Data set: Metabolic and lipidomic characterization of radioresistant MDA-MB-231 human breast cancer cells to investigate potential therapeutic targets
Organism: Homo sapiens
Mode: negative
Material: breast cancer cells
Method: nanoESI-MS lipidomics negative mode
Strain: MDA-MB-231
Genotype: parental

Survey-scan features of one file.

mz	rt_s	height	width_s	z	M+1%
840.5	18	2.0e3	3	-	-
1052.6	18	1.9e3	2	1	91
1013.5	18	1.8e3	3	-	-
1056.6	18	1.6e3	1	1	101
1035.0	18	1.6e3	2	-	-
847.6	18	1.5e3	1	-	-
771.9	18	1.5e3	1	-	-
1031.0	18	1.5e3	1	-	-
865.9	18	1.5e3	1	-	-
674.4	18	1.4e3	1	-	-
593.6	18	3.7e3	1	-	-
836.4	18	3.0e3	1	-	-
625.2	18	2.4e3	4	-	-
638.1	18	2.4e3	7	-	-
622.4	18	2.3e3	4	-	-
553.4	18	1.9e3	2	-	-
769.6	18	1.5e3	2	-	-
1045.6	18	1.4e3	1	-	-
804.4	18	3.4e3	3	-	-
597.3	18	3.4e3	15	-	-
1064.7	18	3.2e3	13	-	-
766.6	18	3.2e3	11	-	-
1068.3	18	2.8e3	4	-	-
820.4	18	2.8e3	5	-	-
812.4	18	2.7e3	5	-	-
552.5	18	2.6e3	1	-	-
1071.0	18	2.0e3	1	-	-
857.7	18	1.9e3	3	-	-
772.6	18	1.8e3	2	-	-
777.4	18	1.7e3	2	-	-
867.6	18	1.6e3	1	-	-
646.3	18	1.3e3	2	-	-
779.7	18	1.2e3	1	-	-
1042.5	19	2.9e3	8	-	-
1062.3	19	2.8e3	13	-	-
883.7	19	2.8e3	2	-	-
813.5	19	2.5e3	6	-	-
650.0	19	1.9e3	1	-	-
571.0	19	1.7e3	2	-	-
863.0	19	1.7e3	1	-	-
602.3	19	1.5e3	2	-	-
571.5	19	1.4e3	2	-	-
597.0	19	3.8e3	6	-	-
1062.6	19	2.6e3	9	-	-
838.4	19	2.2e3	9	-	-
622.7	19	2.1e3	5	-	-
574.0	19	1.7e3	4	-	-
677.1	19	1.6e3	2	-	-
532.3	19	1.4e3	1	-	-
1091.9	19	1.4e3	1	-	-
819.4	19	4.2e3	4	-	-
1068.3	19	3.2e3	14	-	-
791.4	19	2.7e3	4	-	-
628.1	19	2.1e3	6	-	-
890.7	19	1.6e3	1	-	-
617.1	19	3.9e3	9	-	-
549.1	19	3.1e3	13	-	-
716.6	19	2.8e3	4	-	-
775.3	19	2.7e3	1	-	-
1031.3	19	2.6e3	1	-	-
655.0	19	2.5e3	1	1	63
599.3	19	2.4e3	8	-	-
619.1	19	2.1e3	5	-	-
1087.6	19	2.0e3	1	-	-
484.5	19	2.0e3	1	-	-
1089.4	19	2.0e3	3	-	-
554.6	19	1.8e3	1	-	-
635.2	19	1.8e3	3	-	-
803.4	19	1.8e3	1	-	-
604.9	19	1.7e3	1	-	-
642.6	19	1.6e3	2	-	-
1077.6	19	1.6e3	2	-	-
1097.8	19	1.5e3	2	-	-
1033.9	19	1.3e3	1	-	-
839.8	19	1.3e3	1	-	-
805.7	19	4.1e3	6	-	-
632.9	19	4.0e3	5	-	-
776.5	19	3.4e3	5	1	65
579.6	19	2.4e3	4	-	-
693.5	19	2.4e3	1	-	-
1059.1	19	2.3e3	2	-	-
1042.8	19	2.2e3	2	-	-
782.1	19	1.8e3	5	-	-
648.6	19	1.7e3	2	-	-
541.2	19	1.6e3	2	-	-
1015.1	19	1.5e3	1	-	-
645.5	19	1.5e3	2	-	-
1074.4	19	1.4e3	2	-	-
833.7	19	4.0e3	6	-	-
775.6	19	3.7e3	3	-	-
640.2	19	3.2e3	7	-	-
626.4	19	2.5e3	2	-	-
812.7	19	2.1e3	4	-	-
721.5	19	2.1e3	6	-	-
1036.9	19	1.9e3	2	-	-
859.6	19	1.9e3	7	-	-
884.5	19	1.8e3	3	-	-
765.4	19	1.8e3	3	-	-
552.2	19	3.9e3	4	-	-
533.1	19	3.8e3	5	-	-
746.5	19	3.1e3	4	-	-
793.5	19	2.4e3	4	-	-
984.6	19	2.2e3	3	-	-
811.6	19	2.2e3	7	-	-
722.4	19	1.9e3	1	-	-
742.6	19	1.8e3	1	-	-
658.1	19	1.7e3	1	-	-
554.3	19	1.7e3	2	-	-
842.4	19	1.6e3	3	-	-
639.9	20	3.7e3	4	-	-
1041.0	20	3.0e3	5	-	-
1069.5	20	2.9e3	4	1	65
634.1	20	2.8e3	9	-	-
783.4	20	2.6e3	7	-	-
659.1	20	2.2e3	8	-	-
628.4	20	2.1e3	3	-	-
1095.9	20	2.0e3	1	1	99
620.2	20	1.9e3	5	-	-
745.7	20	1.8e3	2	-	-
654.9	20	1.8e3	6	-	-
483.1	20	1.7e3	1	-	-
875.7	20	1.6e3	6	-	-
1056.2	20	1.5e3	2	-	-
667.1	20	1.5e3	3	-	-
778.7	20	1.5e3	1	-	-
524.3	20	1.4e3	1	-	-
569.3	20	3.3e3	2	-	-
633.0	20	2.7e3	8	-	-
832.3	20	2.6e3	4	-	-
622.0	20	2.5e3	4	-	-
602.0	20	2.3e3	9	-	-
666.2	20	2.2e3	7	-	-
1070.0	20	1.8e3	3	1	102
1010.6	20	1.6e3	2	-	-
758.7	20	4.0e3	3	-	-
1064.5	20	2.9e3	6	-	-
630.1	20	2.7e3	11	-	-
846.5	20	2.5e3	6	1	64
533.7	20	2.4e3	1	-	-
1061.3	20	2.4e3	4	-	-
791.4	20	2.3e3	6	-	-
1060.7	20	2.3e3	5	-	-
848.5	20	2.2e3	1	1	77
1036.2	20	2.1e3	2	-	-
890.6	20	1.8e3	3	-	-
636.9	20	1.8e3	2	-	-
874.6	20	1.7e3	1	-	-
772.7	20	1.5e3	2	-	-
846.2	20	1.4e3	1	-	-
540.1	20	3.9e3	3	-	-
615.2	20	3.1e3	8	-	-
1041.3	20	3.1e3	18	-	-
751.5	20	2.4e3	4	-	-
903.5	20	2.1e3	1	-	-
522.9	20	2.1e3	1	-	-
1089.1	20	2.0e3	2	-	-
839.4	20	1.8e3	1	-	-
733.3	20	1.6e3	1	-	-
1014.0	20	1.6e3	1	-	-
524.0	20	1.4e3	1	-	-
605.4	20	1.3e3	1	-	-
600.1	20	3.4e3	11	-	-
744.6	20	2.8e3	5	-	-
835.0	20	2.5e3	2	-	-
862.5	20	2.4e3	3	-	-
986.5	20	1.9e3	5	-	-
1070.3	20	1.8e3	2	-	-
1097.5	20	1.7e3	1	-	-
604.5	20	1.5e3	1	-	-
722.6	20	3.2e3	3	1	59
636.5	20	2.8e3	4	-	-
1067.1	20	2.4e3	1	-	-
1087.0	20	2.1e3	1	-	-
1030.6	20	2.0e3	2	1	88
845.4	20	1.9e3	7	-	-
822.6	20	1.7e3	4	-	-
891.5	20	1.5e3	1	-	-
771.9	20	1.4e3	1	-	-
868.6	20	1.3e3	1	-	-
591.8	20	3.4e3	1	-	-
749.5	20	3.3e3	1	-	-
576.9	20	2.6e3	4	-	-
816.6	20	2.6e3	4	1	73
804.5	20	2.5e3	5	-	-
764.4	20	2.4e3	4	-	-
820.5	20	2.3e3	6	-	-
554.2	20	1.9e3	2	-	-
1069.7	20	1.9e3	1	-	-
779.5	20	1.7e3	2	-	-
756.0	20	1.6e3	2	-	-
1080.0	20	1.5e3	1	-	-
1028.7	20	1.5e3	2	-	-
806.6	20	4.1e3	11	-	-
614.1	20	3.9e3	4	-	-
762.5	20	3.4e3	4	1	47
642.1	20	3.2e3	11	1	44
647.9	20	3.0e3	2	-	-
1062.7	20	2.7e3	1	-	-
766.7	20	2.5e3	3	-	-
838.5	20	2.2e3	2	-	-
841.3	20	1.8e3	2	-	-
844.9	20	1.7e3	1	-	-
1058.4	20	1.5e3	1	-	-
732.8	20	1.4e3	1	-	-
1096.4	20	1.4e3	1	-	-
864.6	21	4.0e3	6	1	46
810.4	21	3.4e3	4	-	-
757.5	21	3.2e3	3	-	-
606.2	21	3.0e3	3	-	-
623.9	21	2.9e3	7	-	-
749.7	21	2.7e3	3	-	-
1061.6	21	2.5e3	5	-	-
1070.5	21	2.5e3	5	-	-
622.2	21	2.0e3	1	-	-
1059.6	21	2.0e3	2	-	-
1112.6	21	1.6e3	4	-	-
525.2	21	1.5e3	3	-	-
719.6	21	3.4e3	9	1	48
592.5	21	3.1e3	1	-	-
507.1	21	2.5e3	6	-	-
773.6	21	2.4e3	7	-	-
1036.7	21	2.3e3	16	-	-
1086.2	21	2.0e3	5	-	-
983.6	21	2.0e3	1	-	-
802.4	21	1.8e3	3	-	-
601.5	21	1.7e3	1	-	-
593.2	21	3.8e3	5	-	-
568.7	21	3.8e3	1	-	-
762.5	21	2.7e3	4	-	-
844.5	21	2.7e3	9	-	-
548.2	21	2.2e3	2	-	-
897.3	21	1.8e3	1	-	-
693.6	21	1.8e3	3	-	-
860.6	21	1.7e3	3	-	-
1094.7	21	1.6e3	2	-	-
555.1	21	1.6e3	4	-	-
1054.6	21	1.4e3	1	-	-
888.6	21	4.2e3	5	1	70
863.9	21	4.2e3	1	-	-
784.3	21	4.0e3	16	-	-
889.6	21	3.2e3	12	-	-
591.4	21	2.8e3	3	-	-
641.0	21	2.8e3	4	-	-
1086.7	21	2.7e3	7	-	-
1088.5	21	2.3e3	4	-	-
523.1	21	2.2e3	6	-	-
721.7	21	2.1e3	4	-	-
656.2	21	2.1e3	2	-	-
884.6	21	1.9e3	2	-	-
572.5	21	1.8e3	2	-	-
777.6	21	1.8e3	1	-	-
778.3	21	1.6e3	1	-	-
1113.6	21	1.5e3	2	-	-
814.1	21	1.5e3	1	-	-
819.4	21	3.8e3	5	-	-
598.1	21	3.2e3	13	-	-
1067.9	21	3.0e3	4	-	-
507.2	21	2.8e3	8	-	-
722.6	21	2.7e3	1	-	-
1060.8	21	2.3e3	4	-	-
638.3	21	1.9e3	2	-	-
846.6	21	1.8e3	1	-	-
745.8	21	1.6e3	1	-	-
532.4	21	1.5e3	2	-	-
510.8	21	4.0e3	3	-	-
630.3	21	3.5e3	3	-	-
591.3	21	3.4e3	8	-	-
1012.6	21	3.4e3	7	-	-
634.3	21	3.1e3	2	-	-
581.2	21	2.8e3	2	-	-
614.4	21	2.7e3	3	-	-
1035.8	21	2.3e3	2	-	-
540.5	21	2.3e3	2	-	-
751.6	21	1.8e3	3	-	-
649.9	21	1.8e3	1	-	-
840.6	21	1.7e3	1	-	-
1091.2	21	1.5e3	1	1	92
1099.7	21	1.5e3	1	-	-
633.0	21	3.7e3	5	-	-
631.8	21	3.5e3	6	-	-
832.0	21	2.9e3	1	-	-
716.6	21	2.8e3	3	1	58
641.1	21	2.6e3	10	-	-
883.6	21	2.6e3	4	-	-
623.5	21	2.5e3	1	-	-
1064.0	21	2.3e3	3	-	-
1069.3	21	2.2e3	5	-	-
638.6	21	2.1e3	3	-	-
1058.6	21	1.5e3	1	-	-
812.4	21	3.5e3	4	-	-
818.8	21	3.4e3	2	-	-
581.2	21	3.3e3	8	-	-
642.0	21	2.8e3	6	-	-
1039.7	21	2.5e3	4	-	-
656.2	21	2.2e3	8	1	64
647.8	21	2.0e3	1	-	-
852.6	21	1.8e3	1	-	-
602.1	21	1.7e3	2	-	-
605.3	21	1.3e3	1	-	-
1065.5	22	3.3e3	10	-	-
781.6	22	2.3e3	1	1	68
830.6	22	2.1e3	3	-	-
871.6	22	1.9e3	2	-	-
1097.0	22	1.7e3	1	-	-
843.5	22	1.7e3	3	-	-
1076.7	22	1.6e3	1	-	-
837.6	22	3.5e3	5	-	-
805.3	22	2.6e3	2	-	-
1013.6	22	2.4e3	1	-	-
732.1	22	2.1e3	5	-	-
635.4	22	2.0e3	2	-	-
776.0	22	1.8e3	1	-	-
678.2	22	1.7e3	1	-	-
1082.4	22	1.7e3	2	-	-
742.5	22	1.6e3	2	-	-
757.9	22	4.0e3	3	-	-
640.0	22	3.4e3	15	-	-
719.8	22	2.8e3	1	-	-
599.2	22	2.8e3	9	-	-
835.0	22	2.8e3	2	-	-
606.0	22	2.6e3	12	-	-
1038.2	22	2.6e3	2	-	-
636.1	22	2.5e3	8	-	-
1054.4	22	2.4e3	2	-	-
813.4	22	2.2e3	2	-	-
605.0	22	2.1e3	1	-	-
890.5	22	1.8e3	2	-	-
646.1	22	1.4e3	2	-	-
590.9	22	3.8e3	6	-	-
666.2	22	3.0e3	5	-	-
1087.1	22	2.1e3	3	-	-
548.7	22	2.1e3	3	-	-
842.4	22	2.1e3	4	-	-
647.0	22	2.0e3	4	-	-
506.9	22	2.0e3	1	-	-
1033.9	22	1.9e3	1	-	-
763.5	22	1.5e3	1	-	-
645.0	22	1.2e3	1	-	-
759.3	22	4.1e3	6	-	-
614.1	22	4.1e3	8	-	-
810.4	22	3.4e3	16	-	-
774.6	22	2.8e3	3	-	-
640.4	22	2.3e3	2	-	-
862.6	22	2.2e3	3	-	-
1013.6	22	2.2e3	8	-	-
627.2	22	2.1e3	10	-	-
1044.6	22	2.0e3	2	-	-
803.5	22	1.9e3	3	-	-
507.5	22	1.8e3	1	-	-
778.6	22	1.8e3	1	-	-
1056.1	22	1.7e3	2	-	-
744.7	22	1.6e3	1	-	-
524.3	22	1.5e3	1	-	-
913.4	22	1.5e3	1	-	-
654.2	22	1.4e3	1	-	-
674.6	22	1.4e3	2	-	-
834.4	22	4.0e3	5	-	-
618.0	22	3.6e3	2	-	-
554.3	22	2.4e3	5	-	-
1030.5	22	2.1e3	2	1	85
1090.6	22	2.1e3	3	-	-
767.5	22	2.1e3	3	-	-
639.3	22	2.0e3	4	-	-
404.3	22	1.9e3	2	-	-
837.1	22	1.7e3	3	-	-
1052.6	22	1.4e3	3	-	-
776.5	22	3.1e3	8	-	-
722.5	22	2.8e3	2	-	-
575.6	22	2.6e3	6	-	-
766.4	22	2.6e3	2	-	-
869.5	22	2.4e3	2	-	-
618.9	22	2.4e3	3	-	-
872.5	22	2.1e3	6	-	-
649.2	22	2.1e3	3	-	-
1012.9	22	2.0e3	1	-	-
720.6	22	1.9e3	1	-	-
749.6	22	1.9e3	2	-	-
605.4	22	1.8e3	1	-	-
675.1	22	1.8e3	1	-	-
1089.9	22	1.7e3	4	-	-
817.7	22	1.7e3	1	-	-
840.4	22	1.7e3	3	-	-
1057.9	22	1.6e3	2	-	-
1056.7	22	1.3e3	1	-	-
889.2	22	1.3e3	1	-	-
598.2	22	3.4e3	9	-	-
615.1	22	3.2e3	6	-	-
1012.5	22	2.9e3	5	-	-
831.6	22	2.9e3	12	-	-
859.4	22	2.5e3	4	-	-
814.5	22	2.3e3	5	-	-
636.9	22	2.2e3	6	-	-
1028.6	22	1.8e3	2	-	-
574.4	22	1.6e3	1	-	-
555.5	22	1.5e3	1	-	-
540.2	23	3.7e3	7	-	-
600.0	23	3.3e3	7	-	-
746.5	23	3.0e3	5	-	-
1063.0	23	2.9e3	6	-	-
1063.4	23	2.5e3	17	-	-
